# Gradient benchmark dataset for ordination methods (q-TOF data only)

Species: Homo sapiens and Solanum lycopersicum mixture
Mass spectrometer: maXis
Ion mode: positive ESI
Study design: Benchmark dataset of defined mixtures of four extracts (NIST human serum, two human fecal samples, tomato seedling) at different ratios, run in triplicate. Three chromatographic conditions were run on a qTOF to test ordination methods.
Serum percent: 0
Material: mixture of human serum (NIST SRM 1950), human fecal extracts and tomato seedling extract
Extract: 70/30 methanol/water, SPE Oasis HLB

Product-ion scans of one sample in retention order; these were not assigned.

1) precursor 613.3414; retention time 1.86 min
613.3404  100
303.0468  16
304.0547  6
334.1683  5
558.0161  4
215.0544  3

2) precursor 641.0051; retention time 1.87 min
602.0247  100
582.0110  16
517.9999  15
540.0169  11
603.0252  9
562.0019  6
637.9715  6
455.9812  6
538.0066  6
337.2121  5
521.9941  5
294.1092  5

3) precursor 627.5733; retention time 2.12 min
624.0351  100
622.0289  77
625.0446  39
287.0528  18
379.0336  16
201.0057  15
361.0311  15
487.0568  13
624.9818  12
623.0285  12
477.9966  11
185.0098  11
542.0176  11
479.9926  11
187.1070  10
343.0154  9
540.0114  8
623.9794  8

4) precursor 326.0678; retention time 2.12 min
164.0708  100
136.0759  60
165.0742  15
182.0792  12
279.0753  8
137.0733  7
162.0788  6
124.1202  5
109.0302  4
108.0796  4
240.1058  4
256.0522  4

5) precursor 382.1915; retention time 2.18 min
247.9398  100
207.0511  73
289.9471  63
135.1162  55
125.0464  53
287.1388  53
182.0923  53
382.1882  52
113.9788  51
334.1524  50
331.2186  49

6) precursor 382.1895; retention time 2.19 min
313.9409  100
339.2123  92
261.1255  89
265.0815  89
120.0861  88
331.1883  85
238.0556  82
313.2057  78
347.1631  77
247.9246  74
202.0732  73
189.0633  70
380.1755  69
187.0222  66
229.0620  66
270.0872  65

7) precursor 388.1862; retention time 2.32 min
191.0702  100
388.1826  52
133.0637  50
353.1474  15
371.1599  12
192.0748  10
203.0808  8
151.0406  7
173.0598  7
370.1714  5
179.0764  5
209.0739  5
233.0932  5
149.0582  4
283.1011  4
311.1335  4
107.0485  4
163.0480  4

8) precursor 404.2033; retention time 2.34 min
404.1996  100
337.2012  74
402.1169  61
347.1622  53
305.1622  45
254.9279  42
339.2189  40
224.0670  36
105.0738  35
183.0807  35
123.0846  32
261.0992  32
246.9195  31
247.9404  30
350.2049  30

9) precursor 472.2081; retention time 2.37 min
196.1076  100
178.0996  34
197.1122  15
110.0697  6
184.1074  4
87.0441  4
179.0971  4

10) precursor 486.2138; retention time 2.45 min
427.1371  100
428.1402  30
243.0862  17
180.1025  12
412.1163  11
383.1130  10
323.1252  9
308.0979  8
325.0804  8
429.1408  8
337.1028  7
484.1937  7
297.0919  7
163.0812  6
187.0887  6
413.1123  6
295.0741  6
248.1090  6

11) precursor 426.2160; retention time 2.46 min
180.0984  100
426.2215  70
331.1738  43
393.2105  38
170.0659  36
133.0609  35
267.0502  31
375.1945  29
235.1159  29
122.0724  29
251.0857  28
277.0952  28
391.1926  28
130.0632  28
377.1925  28
295.2011  27
319.1214  27
139.0370  26

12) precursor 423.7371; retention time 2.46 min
180.1034  100
347.1688  92
313.1969  72
305.1508  71
251.0785  59
331.0741  50
331.2238  50
173.1330  48
203.0719  48
349.1757  47
339.2235  47
421.1879  43
207.0492  42
277.0937  42
126.0922  41
165.0717  39
319.1835  39
422.2170  39

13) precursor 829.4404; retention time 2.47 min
829.4422  100
209.0765  5
130.0699  3

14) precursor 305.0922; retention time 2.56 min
259.0864  100
277.0948  25
260.0873  18
138.0871  8
242.0820  7
180.1015  7
232.0786  6
231.0961  6
113.1102  5
278.0995  5
204.0796  5
286.1478  5
245.1531  5

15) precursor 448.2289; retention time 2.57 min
448.2287  100
437.2391  66
393.2075  47
110.0702  44
195.0683  43
430.2281  42
446.3250  39
446.2296  37
339.2279  37
297.8064  35
435.2175  34
163.0388  32
229.0618  32
436.2158  32
299.1184  31
347.1715  30
99.0494  30
341.2363  30

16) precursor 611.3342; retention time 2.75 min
470.2630  100
611.3345  93
345.1796  85
486.2598  82
471.2675  22
346.1874  21
487.2641  18
608.8202  16
393.2138  10
609.3159  8
305.1538  8
349.1915  8
481.2631  7
472.2683  7
608.3157  7
261.1298  7
344.1709  7
142.0845  7

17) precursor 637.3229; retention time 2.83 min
344.1703  100
343.1634  36
637.3187  25
345.1747  23
469.2548  16
512.2352  14
470.2567  5

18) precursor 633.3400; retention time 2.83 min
344.1700  100
633.3359  75
343.1635  50
133.0865  19
630.8346  17
437.2304  16
630.3271  15
512.2415  12
469.2497  12
393.2069  10
305.1581  8
177.1102  7
481.2595  7
631.3493  7
261.1243  6
181.0514  5
350.1900  5
299.1802  5

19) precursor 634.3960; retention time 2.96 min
574.3696  100
253.1940  52
634.3893  37
575.3732  33
271.2025  22
545.3447  19
149.0957  16
433.2548  11
616.3802  11
556.3589  9
157.0993  9
254.1974  9
546.3506  9
576.3755  8
131.0852  6
163.1091  6
147.1160  4
617.3828  4

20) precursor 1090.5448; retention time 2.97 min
1030.5154  100
1090.5359  94
1031.5187  40
1032.5171  22
253.1921  11
145.0485  9
163.0600  8
412.3192  7
365.2785  6
383.2881  6
149.0934  6
115.0395  6
394.3116  5
271.2056  5
1072.5237  4
133.0463  4
325.1170  4
259.0829  4

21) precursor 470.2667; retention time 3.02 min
345.1776  100
346.1806  24
166.0858  20
368.1480  14
180.0981  13
253.1819  9
178.0876  8
277.0907  8
344.1720  8
367.1396  8
285.1581  7
251.0705  6
250.1287  6
172.9921  6
327.1688  6
412.3234  6
468.2680  6
395.1320  6

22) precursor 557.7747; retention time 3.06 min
527.7616  100
457.2043  69
528.2645  56
457.7057  31
528.7645  20
149.0952  18
161.1327  17
557.7722  16
519.2549  14
255.2102  12
414.3348  11
518.7563  10
458.2071  10
519.7542  8
474.3546  8
163.1109  8
513.2495  7
145.0494  7

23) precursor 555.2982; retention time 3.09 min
527.7620  100
457.2049  61
528.2639  40
457.7056  21
161.1322  17
255.2100  15
414.3359  15
149.0951  14
518.7580  13
519.2512  11
474.3568  10
145.0488  9
163.1112  8
273.2211  8
528.7661  8
435.2732  6
131.0845  6
548.7670  6

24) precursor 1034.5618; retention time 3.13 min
1034.5476  100
416.3517  6
1032.5332  5
578.4060  2
145.0500  2
417.3493  2
398.3403  2
255.2085  1
163.0611  1
273.2189  1
325.1092  1
1016.5402  1
414.3375  1
579.4169  1
295.1018  1
396.3262  1
114.0911  1
127.0364  1

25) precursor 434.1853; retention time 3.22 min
416.3524  100
417.3572  18
237.0304  15
398.3412  13
261.0295  11
97.0303  9
161.1245  8
107.0836  8
432.3400  8
228.1007  8
229.0718  7
159.1163  7
147.1178  7
121.1029  7
309.1557  7
408.1218  7
256.2159  7
255.2102  6

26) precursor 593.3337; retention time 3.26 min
345.1802  100
468.2512  90
344.1746  73
593.3293  66
470.2621  52
343.1640  50
469.2469  39
346.1823  37
471.2686  18
591.3128  11
166.0836  9
180.1000  8
126.0864  5
466.2306  4
299.1344  4
285.1559  3
563.3297  3
392.1927  3

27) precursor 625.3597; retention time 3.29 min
622.0290  100
623.0321  31
540.0063  14
468.2484  13
593.3334  7
344.1731  6
477.9892  5
558.0170  5
469.2525  4
541.0086  4
393.9701  3
475.9936  3
594.3361  3

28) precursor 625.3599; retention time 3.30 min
622.0288  100
623.0322  30
468.2491  13
540.0061  13
593.3329  7
344.1723  6
477.9894  6
558.0179  5
469.2520  5
541.0066  4
393.9704  4
475.9943  3

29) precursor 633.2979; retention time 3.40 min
508.2113  100
633.2944  71
401.1370  71
383.1270  58
509.2179  33
595.3480  28
402.1388  21
470.2601  19
622.0406  18
345.1807  15
524.1893  10
384.1384  10
526.2170  9
464.2245  8
510.2217  8
149.0546  7
430.3155  7
346.1861  7

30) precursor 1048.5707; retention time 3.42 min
1048.5763  100
595.3458  8
617.3206  6
177.0516  6
726.1550  6
220.1141  5
191.0741  5
104.0527  4
430.3415  4

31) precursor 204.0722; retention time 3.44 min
167.0738  100
166.0667  80
175.0311  32
200.0262  30
195.0552  28
202.0261  24
194.0585  22
196.0674  22
139.0555  21
126.0451  20
189.0090  19
140.0550  18
201.0242  17
191.0163  16
151.0521  15
179.0123  14
190.0233  14
161.0061  14

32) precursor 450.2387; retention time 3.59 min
325.1543  100
430.3317  46
326.1570  24
431.3339  21
128.0708  7
310.1302  7
273.2188  4
255.2090  4
251.1165  4
250.1094  4
161.1325  4
450.2381  4
448.3397  3
432.3348  3

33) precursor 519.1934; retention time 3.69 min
519.1910  100
473.1851  39
474.1833  13
367.1369  8
107.0489  6
400.1639  4
368.1457  4
399.3304  3
108.0491  3
181.0737  3
139.0100  2
112.0536  2
135.0453  2
214.1257  2
337.2074  2
348.1224  2
227.1214  2
261.1158  2

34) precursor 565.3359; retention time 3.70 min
422.2431  100
315.1716  71
423.2502  45
547.3213  30
316.1784  26
440.2496  25
424.2586  24
441.2662  19
412.2590  17
548.3356  15
563.3404  15
300.1849  13
299.1783  11
255.1466  10
442.2636  10
381.1541  10
408.2252  9
413.2552  8

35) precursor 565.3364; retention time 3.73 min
422.2476  100
315.1716  87
423.2518  47
424.2558  30
316.1734  28
300.1844  20
412.2548  17
547.3314  17
255.1513  14
394.2187  13
441.2598  13
287.1761  12
440.2536  11
299.1760  10
548.3260  8
442.2736  8
317.1761  6
180.1026  6

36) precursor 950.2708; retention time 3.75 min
187.1094  100
129.1035  12
217.1238  11
116.0729  10
136.0786  10
137.0790  9
209.0972  9
316.1548  8
185.1270  8
188.1036  8
558.1760  8
607.2766  7
171.1092  7
726.4402  7
111.0462  7
174.0902  6
863.0226  6
589.2126  6

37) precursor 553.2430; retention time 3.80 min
553.2398  100
511.2299  12
204.1010  10
512.2351  9
451.2108  9
296.1478  8
526.2640  8
311.1348  7
318.1825  7
133.0676  6
382.0977  6
185.1333  6
259.1146  6
211.1259  6
494.2260  6
211.0620  6
335.0905  6
127.0379  6

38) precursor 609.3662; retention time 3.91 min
484.2821  100
359.1965  73
180.1003  49
609.3644  42
485.2818  29
360.2001  17
486.2839  17
303.1670  10
287.1387  10
175.0435  6
194.1148  5
295.0869  5
299.1729  5
359.1320  4
166.0845  4
182.0848  4
192.0689  4
593.3514  4

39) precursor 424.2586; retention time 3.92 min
300.1824  100
301.1888  34
285.1637  26
225.1389  14
424.2591  13
299.1759  13
227.1568  7
286.1671  7
313.2075  7
226.1369  6
285.1256  5
339.2225  5
302.1924  5
201.0534  4
256.1208  4
267.1474  4
241.1762  4
188.0942  4

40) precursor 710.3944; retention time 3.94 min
710.3886  100
585.3118  46
586.3106  11
293.1290  11
587.3046  9
708.3753  8
460.2190  8
583.3499  6
180.1044  5
622.0253  5
459.2214  5
347.1090  4
422.1999  4
355.1443  4
432.1549  4
137.0257  4
470.6693  4
247.1202  4

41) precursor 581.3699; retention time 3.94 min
422.2444  100
423.2506  90
424.2558  88
547.3282  36
300.1812  32
549.3487  28
299.1765  27
298.1680  27
297.1603  25
425.2692  25
436.1750  18
548.3298  17
284.1498  12
394.2062  11
350.2289  11
550.3543  9
329.1894  8
362.2279  8

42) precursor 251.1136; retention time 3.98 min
182.0491  100
134.0460  32
165.0227  18
152.0570  7
183.0499  7
194.0490  5
184.0442  4
167.0257  3

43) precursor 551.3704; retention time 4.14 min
426.2742  100
300.1821  77
301.1896  66
299.1746  35
427.2774  28
302.1931  13
425.2660  11
549.3428  11
424.2576  8
428.2810  4

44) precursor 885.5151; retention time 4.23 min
885.5095  100
468.2472  38
760.4282  27
593.3332  25
180.1009  22
343.1662  22
456.2471  15
761.4221  13
594.3353  12
883.4968  9
581.3345  8
469.2484  7
466.2358  7
215.1378  6
155.0662  6
181.0459  4
173.0850  4
205.0876  4

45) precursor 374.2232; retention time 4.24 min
250.1450  100
249.1404  56
235.1235  42
221.1066  32
251.1545  17
220.1001  17
236.1236  11
84.0818  8
371.9622  6
247.9250  6
271.9314  5
292.1036  5
358.9225  5
143.0535  5
244.9261  5
128.0523  5
130.0684  5

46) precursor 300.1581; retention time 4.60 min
169.0642  100
141.0714  53
215.0712  49
197.0593  37
187.0770  19
131.0468  13
149.0606  9
227.1024  8
167.0091  7
199.0043  7
138.0924  7
123.0505  7
170.0693  7
115.0521  6
109.0676  6
164.1167  5
151.1014  5
246.1368  5

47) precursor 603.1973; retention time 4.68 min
480.1266  100
479.1205  81
406.0940  71
481.1249  32
603.1998  28
478.1054  11
121.0903  10
481.1606  10
407.0818  9
435.1311  9
601.3561  9
315.0404  9
408.0893  9
327.1447  8
178.0869  8
337.2006  8
418.1226  8
460.1556  8

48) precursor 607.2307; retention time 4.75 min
315.0511  100
316.0523  16
484.2448  15
480.1328  6
480.2412  5
317.1442  5
331.1544  4
343.1472  4
455.1180  4
180.0984  4

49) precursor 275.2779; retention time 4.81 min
256.2621  100
275.2768  78
106.0855  23
230.2525  20
257.2646  17
212.2374  14
102.0882  10
211.9323  5
227.1121  5
231.2489  5
203.9434  4
232.2059  4
200.1276  3
212.1241  3
89.0801  3
151.0422  3

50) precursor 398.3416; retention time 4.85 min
398.3410  100
98.0967  1

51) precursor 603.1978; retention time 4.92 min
479.1200  100
406.0919  85
480.1267  70
481.1245  22
407.1005  22
478.1084  20
603.1977  19
315.0557  18
434.1193  9
182.0764  8
435.1239  8
123.0422  7
197.0774  7
131.0468  7
215.0640  6
270.1262  6
177.0874  6
337.2019  6

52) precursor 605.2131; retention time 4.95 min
480.1280  100
481.1309  29
315.0491  16
482.1337  6
406.0934  4
605.2158  4
479.1211  4
316.0552  3

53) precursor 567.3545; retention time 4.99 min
180.1016  100
443.2964  15
444.2285  10
400.2371  10
181.1032  9
444.2877  6
165.0925  6
565.3673  6
532.3843  5
267.1425  5
422.2437  5
305.1888  5
182.1087  5
197.0786  4
255.1446  4
126.0895  4
250.1807  4
514.3685  4

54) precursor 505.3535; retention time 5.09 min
255.1854  100
256.1920  73
380.2706  21
505.3532  18
257.1955  15
381.2741  14
382.2874  8
241.1715  7
503.3360  3

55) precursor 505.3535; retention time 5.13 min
256.1931  100
255.1853  70
381.2743  18
257.1981  16
505.3500  14
380.2740  11
382.2878  6
309.0909  4
258.2023  3

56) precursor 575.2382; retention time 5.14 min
450.1535  100
330.0972  85
451.1592  37
312.0847  10
189.0587  9
331.0951  9
572.0406  7
166.0969  6
137.0615  6
575.2355  6
285.1524  6
304.1207  6
272.1289  5
348.1762  5
255.2041  5
261.0554  5
489.9906  5
319.1726  5

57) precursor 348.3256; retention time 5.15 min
175.0868  100
256.2617  88
218.0807  73
348.3256  67
149.0693  52
91.0557  51
221.0925  46
192.0647  36
287.2154  31
158.0605  28
330.2092  26
270.1800  25
123.0550  20
244.2051  19
257.2644  19
159.0660  17
176.0896  17
161.0704  17

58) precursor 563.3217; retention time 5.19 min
420.2295  100
421.2358  56
422.2384  36
362.2210  33
545.3055  31
377.2439  22
255.1461  19
257.1641  14
301.1495  13
348.2040  10
403.2223  9
257.1225  9
136.1079  7
349.2090  7
180.1017  7
293.1674  6
440.2505  6
546.3083  6

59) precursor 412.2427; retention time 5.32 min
271.2267  100
410.1623  50
409.1607  21
272.2276  17
240.2316  14
410.3070  10
133.1009  8
109.0987  7
189.0792  7
175.1541  6
98.9781  6
337.1898  6
83.0533  6
86.0584  6
226.2566  6
223.0186  5
132.0096  5
161.1353  5

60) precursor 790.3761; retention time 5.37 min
409.1610  100
387.1815  52
105.0718  41
267.1209  39
121.0645  25
410.1594  19
388.1874  13
411.1667  13
268.1271  12
111.0451  11
311.1288  8
106.0738  8
155.0723  8
180.1082  7
129.0517  6
371.1950  6
409.1102  6
532.2516  5

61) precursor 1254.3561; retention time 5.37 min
187.1073  100
1254.3468  34
155.0676  31
129.1037  20
499.2872  17
209.0932  16
242.1851  14
188.1118  13
298.1344  11
316.1475  10
156.0747  10
205.1058  10
173.0786  9
1191.9421  8
1192.6416  8
375.2124  8
592.2564  8
410.2365  7

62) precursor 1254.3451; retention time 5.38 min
187.1067  100
1254.3357  32
499.2837  21
129.1020  19
155.0707  17
316.1452  13
298.1396  11
1192.3412  10
1191.9890  10
209.0938  9
1192.2979  9
205.1080  8
242.1801  8
213.1098  8
249.1306  8
188.1104  7
141.0540  6
1035.5066  6

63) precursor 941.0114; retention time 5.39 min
187.1075  100
129.1022  12
209.0915  11
188.1106  9
298.1396  8
316.1477  6
499.2878  6
181.0978  4
242.1865  4
720.3555  3

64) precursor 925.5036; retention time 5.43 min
187.1066  100
922.0006  20
129.1020  19
499.2864  13
209.0945  10
298.1371  7
465.1467  7
173.0897  7
397.2859  6
258.1594  6
585.3056  6
242.1827  5
612.3685  5
755.4430  5
288.2055  5
503.2076  5
922.9951  5
443.2104  5

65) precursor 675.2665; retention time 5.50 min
675.2657  100
644.2472  30
657.2546  19
643.2433  16
645.2451  15
646.2568  8
658.2554  7
659.2532  4
616.2170  4
673.3398  4
497.1827  3
557.1943  3
556.1970  2
559.2100  2
558.2131  2
660.2642  2
647.2462  2
511.1986  2

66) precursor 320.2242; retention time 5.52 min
320.2205  100
180.1017  46
123.0424  29
224.0591  25
242.0702  22
206.0475  18
137.0592  12
124.0480  12
122.0918  9
150.0275  7
228.0531  7
162.0882  7
181.1044  7
149.0615  6
150.0711  6
98.0572  6
154.1236  6
247.0746  5

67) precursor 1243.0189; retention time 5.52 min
187.1077  100
1243.0118  23
209.0932  16
298.1421  14
129.1013  13
316.1493  13
499.2883  12
188.1116  12
155.0716  11
651.2923  11
651.2682  11
612.3746  7
249.1409  7
171.1151  5
849.4111  5
652.2813  5
213.1131  5
242.1856  5

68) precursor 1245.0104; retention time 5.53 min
187.1078  100
651.2873  24
155.0695  24
316.1482  20
1243.3320  19
1244.9978  18
209.0930  17
298.1401  13
499.2945  13
129.1016  12
650.2897  11
1243.0078  10
1242.6680  10
199.0970  10
428.2510  9
500.3001  9
652.2798  8
653.2903  8

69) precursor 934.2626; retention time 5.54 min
187.1072  100
129.1022  14
209.0911  13
188.1093  11
298.1398  7
499.2823  6
242.1879  5
316.1517  5
612.3721  4
428.2489  4
215.1382  3

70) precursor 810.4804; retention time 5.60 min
354.1189  100
196.0952  35
810.4739  28
372.1294  24
205.1906  10
355.1221  9
373.1251  9
261.1872  9
439.3503  8
189.1654  7
135.1134  6
289.2161  6
155.0700  4
178.0865  4
179.1063  4
177.1652  4
202.1699  4
301.0819  4

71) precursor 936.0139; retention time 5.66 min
201.1227  100
472.2162  11
500.2206  10
290.0764  10
474.1467  10
129.1040  10
202.1223  9
187.1094  8
501.2238  8
499.2899  8
242.1865  8
473.1498  8
312.1601  7
473.2247  7
99.0463  7
157.1004  7
599.2940  7
687.3370  7

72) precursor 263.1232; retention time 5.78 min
131.0017  100
149.0128  59
167.0229  22
203.0247  16
191.0218  16
112.9906  14
158.9975  14
98.9765  10
91.0549  10
201.0054  9
133.0993  9
107.0835  8
119.0873  8
178.9808  7
116.9907  7
152.9821  7
185.1313  6
97.0294  6

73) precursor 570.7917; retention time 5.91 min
286.1422  100
201.0576  52
287.1460  20
293.0529  10
312.1586  8
455.1126  8
321.0474  7
286.0863  5
201.1617  5
277.1368  5
569.2584  5
283.0725  5
179.1058  5
311.0699  5
158.9969  5
194.1215  5
135.0406  4
223.1463  4

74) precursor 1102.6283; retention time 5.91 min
426.2594  100
285.2429  85
408.2546  25
365.2100  14
155.0717  12
287.2509  12
286.2389  12
427.2610  12
409.2523  8
699.3517  6
156.0771  6
180.0979  5
429.2838  5
173.0818  5
111.0478  4
279.1557  4
903.3984  4
119.0921  4
